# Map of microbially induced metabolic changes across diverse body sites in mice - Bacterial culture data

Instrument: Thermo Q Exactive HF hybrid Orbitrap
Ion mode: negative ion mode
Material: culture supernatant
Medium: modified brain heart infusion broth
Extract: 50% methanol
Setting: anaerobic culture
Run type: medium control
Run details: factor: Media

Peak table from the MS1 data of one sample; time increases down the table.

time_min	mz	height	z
4.14	222.076	4.3e4	-
4.14	168.066	2.3e4	-
4.14	277.972	1.7e4	-
4.14	402.139	1.5e4	-
4.14	378.085	1.2e4	-
4.14	329.107	1.1e4	-
4.16	178.920	1.3e4	-
4.17	229.951	8.8e4	-
4.17	295.065	8.7e4	1
4.17	311.097	4.7e4	-
4.17	293.178	3.4e4	-
4.17	213.087	3.3e4	-
4.17	197.092	3.1e4	-
4.17	226.799	2.3e4	-
4.17	345.119	1.5e4	-
4.17	412.052	1.4e4	-
4.17	271.091	1.4e4	-
4.17	309.021	1.2e4	-
4.17	353.199	1.1e4	-
4.18	255.071	9.6e4	1
4.18	299.113	3.5e4	-
4.18	412.171	3.3e4	1
4.18	341.893	2.8e4	-
4.18	215.103	1.4e4	-
4.18	182.009	1.2e4	-
4.19	314.113	3.6e4	-
4.19	102.027	2.2e4	-
4.19	207.038	1.5e4	-
4.19	230.951	1.2e4	-
4.19	160.061	1.1e4	-
4.19	288.838	1.1e4	-
4.20	191.049	9.7e4	-
4.20	265.146	8.3e4	1
4.20	148.043	7.1e4	-
4.20	263.016	6.3e4	-
4.20	253.043	5.7e4	-
4.20	409.144	5.4e4	1
4.20	371.111	4.6e4	-
4.20	424.029	4.2e4	-
4.20	334.998	3.7e4	1
4.20	390.178	3.5e4	-
4.20	328.186	3.5e4	-
4.20	339.896	3.4e4	-
4.20	197.066	2.7e4	-
4.20	284.980	2.7e4	-
4.20	305.916	2.6e4	-
4.20	279.980	2.3e4	-
4.20	91.028	2.2e4	-
4.20	230.085	2.2e4	-
4.20	385.908	2.1e4	-
4.20	445.209	1.6e4	-
4.20	243.014	1.6e4	-
4.20	301.068	1.6e4	-
4.20	282.082	1.5e4	-
4.20	230.066	1.5e4	-
4.20	508.249	1.4e4	-
4.20	159.869	1.4e4	-
4.20	412.029	1.3e4	-
4.20	115.039	1.3e4	-
4.20	392.175	1.3e4	-
4.20	292.054	1.2e4	-
4.20	232.081	1.2e4	-
4.20	171.885	1.1e4	-
4.20	379.134	1.1e4	-
4.20	119.924	1.1e4	-
4.21	155.906	6.8e4	-
4.21	319.982	6.5e4	-
4.21	273.977	4.7e4	-
4.21	125.024	4.5e4	-
4.21	114.934	4.3e4	-
4.21	141.066	3.4e4	-
4.21	95.013	3.3e4	-
4.21	85.999	3.3e4	-
4.21	89.008	3.0e4	-
4.21	89.040	1.9e4	-
4.21	332.004	1.9e4	-
4.21	179.879	1.9e4	-
4.21	183.847	1.7e4	-
4.21	97.029	1.5e4	-
4.21	201.926	1.4e4	-
4.21	138.889	1.2e4	-
4.21	230.012	1.1e4	-
4.21	296.990	1.1e4	-
4.21	408.914	1.1e4	-
4.22	117.928	1.0e5	-
4.22	182.873	5.1e4	-
4.22	303.919	4.5e4	-
4.22	349.932	4.1e4	-
4.22	151.060	3.5e4	-
4.22	201.051	2.3e4	-
4.22	259.900	1.9e4	-
4.22	392.981	1.7e4	-
4.22	343.060	1.7e4	-
4.22	268.821	1.3e4	-
4.22	307.970	1.3e4	-
4.22	98.949	1.2e4	-
4.22	418.083	1.2e4	-
4.22	248.858	1.2e4	-
4.22	167.836	1.2e4	-
4.22	267.943	1.1e4	-
4.22	244.908	1.1e4	-
4.23	274.857	5.5e4	-
4.23	293.047	5.2e4	-
4.23	229.860	3.6e4	-
4.23	238.020	3.2e4	-
4.23	208.060	2.7e4	-
4.23	251.851	2.6e4	-
4.23	287.087	2.3e4	-
4.23	285.839	2.1e4	-
4.23	291.097	2.1e4	-
4.23	292.859	2.0e4	-
4.23	200.880	1.4e4	-
4.23	216.882	1.4e4	-
4.23	169.833	1.2e4	-
4.23	424.162	1.1e4	-
4.24	313.868	8.3e4	-
4.24	266.826	6.9e4	-
4.24	238.038	6.5e4	-
4.24	289.830	5.3e4	-
4.24	206.853	3.8e4	-
4.24	118.926	2.3e4	-
4.24	121.913	2.1e4	-
4.24	262.833	1.5e4	-
4.24	399.169	1.4e4	-
4.24	201.876	1.3e4	-
4.24	362.902	1.3e4	-
4.24	97.968	1.2e4	-
4.24	125.962	1.1e4	-
4.25	305.086	9.4e4	-
4.25	85.029	9.3e4	-
4.25	376.163	6.5e4	1
4.25	388.186	6.1e4	1
4.25	186.903	5.9e4	-
4.25	290.862	5.5e4	-
4.25	341.063	5.3e4	1
4.25	162.048	5.0e4	-
4.25	203.905	4.6e4	-
4.25	142.913	4.3e4	-
4.25	159.898	4.0e4	-
4.25	225.913	3.9e4	-
4.25	301.103	2.9e4	-
4.25	343.081	2.4e4	-
4.25	324.839	1.9e4	-
4.25	214.934	1.9e4	-
4.25	301.833	1.8e4	-
4.25	72.017	1.8e4	-
4.25	159.915	1.6e4	-
4.25	395.117	1.4e4	-
4.25	388.123	1.4e4	-
4.25	411.223	1.3e4	-
4.25	245.816	1.3e4	-
4.25	468.098	1.3e4	-
4.25	364.069	1.3e4	-
4.25	107.034	1.1e4	-
4.25	73.029	1.1e4	-
4.26	118.924	8.8e4	-
4.26	131.046	3.6e4	-
4.26	308.097	3.5e4	-
4.26	390.102	3.4e4	-
4.26	326.926	2.9e4	-
4.26	311.108	2.8e4	-
4.26	213.123	2.0e4	-
4.26	520.249	1.7e4	-
4.26	126.952	1.6e4	-
4.26	260.112	1.4e4	-
4.26	313.175	1.3e4	-
4.26	180.061	1.2e4	-
4.26	328.923	1.1e4	-
4.27	179.099	3.7e4	-
4.27	89.040	2.6e4	-
4.27	157.930	1.6e4	-
4.27	100.952	1.5e4	-
4.27	207.050	1.1e4	-
4.28	88.040	6.6e4	-
4.28	144.959	2.8e4	-
4.28	212.055	1.9e4	-
4.28	239.996	1.9e4	-
4.28	440.111	1.6e4	-
4.28	183.029	1.6e4	-
4.28	136.862	1.6e4	-
4.28	350.107	1.4e4	-
4.29	309.118	4.5e4	-
4.29	151.996	2.4e4	-
4.29	139.039	1.7e4	-
4.29	95.050	1.4e4	-
4.30	168.989	4.3e4	-
4.30	212.978	3.3e4	-
4.30	202.071	3.0e4	-
4.30	177.040	1.1e4	-
4.32	128.959	8.9e4	-
4.32	461.107	3.8e4	1
4.32	425.202	2.0e4	-
4.32	173.962	1.4e4	-
4.32	83.930	1.4e4	-
4.33	102.956	4.1e4	-
4.33	198.087	3.1e4	-
4.33	155.951	3.0e4	-
4.33	214.071	3.0e4	-
4.33	368.107	2.6e4	-
4.33	179.100	2.5e4	-
4.33	394.000	2.5e4	-
4.33	89.040	2.3e4	-
4.33	421.031	2.0e4	-
4.33	161.997	1.7e4	-
4.33	283.128	1.5e4	-
4.33	197.042	1.4e4	-
4.33	342.104	1.4e4	-
4.33	229.915	1.3e4	-
4.33	245.077	1.3e4	-
4.33	396.150	1.3e4	-
4.33	325.071	1.2e4	-
4.34	313.091	5.8e4	1
4.34	270.941	3.7e4	-
4.34	452.151	1.5e4	-
4.34	129.936	1.4e4	-
4.35	329.083	3.6e4	-
4.35	366.012	3.4e4	-
4.35	170.045	3.1e4	-
4.35	454.137	2.5e4	1
4.35	172.946	1.6e4	-
4.35	104.953	1.3e4	-
4.36	425.239	6.4e4	1
4.36	496.177	5.3e4	1
4.36	121.029	4.9e4	-
4.36	366.107	4.6e4	1
4.36	237.039	3.8e4	-
4.36	259.128	3.5e4	-
4.36	241.972	2.7e4	-
4.36	179.011	2.1e4	-
4.36	276.076	1.9e4	-
4.36	287.040	1.8e4	-
4.36	180.972	1.6e4	-
4.36	207.050	1.3e4	-
4.36	297.078	1.2e4	-
4.36	299.918	1.1e4	-
4.37	329.006	3.4e4	-
4.37	244.970	3.2e4	-
4.37	79.957	2.1e4	-
4.37	200.055	1.6e4	-
4.37	265.058	1.5e4	-
4.37	245.965	1.5e4	-
4.37	313.043	1.1e4	-
4.37	100.952	1.1e4	-
4.38	314.098	8.9e4	1
4.38	297.069	8.5e4	1
4.38	160.061	8.3e4	-
4.38	146.045	7.5e4	-
4.38	300.097	6.6e4	-
4.38	244.967	6.0e4	-
4.38	100.926	5.1e4	-
4.38	298.128	4.7e4	-
4.38	369.114	3.6e4	-
4.38	372.158	3.5e4	-
4.38	283.067	3.3e4	-
4.38	336.080	3.0e4	-
4.38	459.171	3.0e4	-
4.38	145.931	2.4e4	-
4.38	101.941	1.8e4	-
4.38	251.064	1.3e4	-
4.38	189.920	1.1e4	-
4.39	277.072	7.5e4	1
4.39	514.187	1.3e4	-
4.43	185.949	5.3e4	-
4.43	374.170	2.1e4	-
4.44	243.061	6.1e4	-
4.44	92.025	4.1e4	-
4.44	162.982	2.8e4	-
4.44	190.071	2.1e4	-
4.44	181.036	1.7e4	-
4.44	118.992	1.5e4	-
4.44	171.029	1.5e4	-
4.44	316.897	1.3e4	-
4.44	271.005	1.2e4	-
4.45	203.018	5.6e4	-
4.45	136.028	4.5e4	-
4.45	234.955	2.0e4	-
4.45	220.046	1.9e4	-
4.45	226.082	1.7e4	-
4.45	171.007	1.4e4	-
4.45	114.055	1.1e4	-
4.46	362.147	7.9e4	1
4.46	411.187	4.7e4	1
4.46	389.166	3.5e4	-
4.46	158.045	1.9e4	-
4.46	426.095	1.6e4	-
4.46	394.158	1.5e4	-
4.46	506.233	1.1e4	-
4.46	348.152	1.1e4	-
4.47	421.181	9.5e4	1
4.47	568.296	2.2e4	-
4.47	508.213	1.2e4	-
4.47	589.306	1.1e4	-
4.48	341.043	2.4e4	-
4.48	483.244	2.1e4	-
4.48	348.116	2.1e4	-
4.48	401.959	1.5e4	-
4.49	144.030	7.1e4	-
4.49	322.103	3.2e4	-
4.49	199.108	2.9e4	-
4.49	159.029	2.4e4	-
4.49	312.074	1.6e4	-
4.49	361.114	1.6e4	-
4.49	324.092	1.2e4	-
4.51	331.092	1.2e4	-
4.52	113.988	1.5e4	-
4.52	141.959	1.4e4	-
4.52	136.909	1.3e4	-
4.53	84.990	8.8e4	-
4.53	220.813	8.6e4	-
4.53	185.949	7.0e4	-
4.53	102.948	5.7e4	-
4.53	157.871	4.5e4	-
4.53	244.849	3.6e4	-
4.53	339.198	3.4e4	1
4.53	331.107	3.3e4	-
4.53	267.855	3.2e4	-
4.53	222.810	2.3e4	-
4.53	443.190	1.7e4	-
4.53	258.914	1.5e4	-
4.53	398.090	1.5e4	-
4.53	169.833	1.2e4	-
4.53	180.972	1.2e4	-
4.54	214.082	1.1e5	1
4.54	218.816	1.0e5	-
4.54	246.846	3.2e4	-
4.54	134.865	2.9e4	-
4.54	180.899	2.0e4	-
4.54	162.838	1.8e4	-
4.54	229.938	1.5e4	-
4.54	167.836	1.2e4	-
4.55	157.036	3.0e4	-
4.57	115.020	1.4e4	-
4.58	173.056	8.5e4	-
4.58	134.864	4.9e4	-
4.58	113.035	4.5e4	-
4.58	157.872	4.3e4	-
4.58	136.862	2.4e4	-
4.58	97.931	2.1e4	-
4.58	143.045	1.6e4	-
4.58	374.129	1.2e4	-
4.58	376.113	1.2e4	-
4.58	359.084	1.1e4	-
4.59	201.957	8.2e4	-
4.59	202.035	6.7e4	-
4.59	325.183	6.7e4	1
4.59	151.060	3.0e4	-
4.59	144.943	1.6e4	-
4.59	336.040	1.3e4	-
4.59	284.957	1.1e4	-
4.59	302.087	1.1e4	-
4.59	329.086	1.1e4	-
4.60	160.061	1.1e5	-
4.60	341.043	1.0e5	1
4.60	348.116	5.7e4	1
4.60	401.959	4.9e4	-
4.60	403.956	4.9e4	-
4.60	387.048	4.5e4	-
4.60	197.129	3.4e4	-
4.60	505.226	3.3e4	-
4.60	195.811	3.2e4	-
4.60	242.115	2.9e4	-
4.60	299.076	2.6e4	-
4.60	325.079	2.5e4	-
4.60	526.223	2.4e4	-
4.60	261.087	2.3e4	-
4.60	369.030	2.1e4	-
4.60	353.131	2.0e4	-
4.60	192.928	2.0e4	-
4.60	188.932	2.0e4	-
4.60	396.061	1.8e4	-
4.60	331.149	1.7e4	-
4.60	263.100	1.6e4	-
4.60	405.953	1.5e4	-
4.60	157.967	1.5e4	-
4.60	301.073	1.1e4	-
4.60	191.928	1.1e4	-
4.61	328.186	8.1e4	1
4.61	326.095	5.9e4	-
4.61	255.821	2.9e4	-
4.61	257.818	2.5e4	-
4.61	189.931	1.2e4	-
4.62	201.801	5.5e4	-
4.62	311.167	5.0e4	1
4.62	101.980	2.6e4	-
4.62	129.975	2.5e4	-
4.62	207.918	2.5e4	-
4.62	208.855	1.5e4	-
4.62	245.946	1.2e4	-
4.62	174.001	1.1e4	-
4.64	146.965	4.2e4	-
4.64	224.826	2.5e4	-
4.64	160.841	2.3e4	-
4.64	430.028	1.3e4	-
4.65	193.815	3.1e4	-
4.66	240.048	3.6e4	-
4.66	392.142	3.2e4	-
4.66	187.041	3.0e4	-
4.66	222.829	2.4e4	-
4.66	387.139	2.3e4	-
4.66	93.045	2.2e4	-
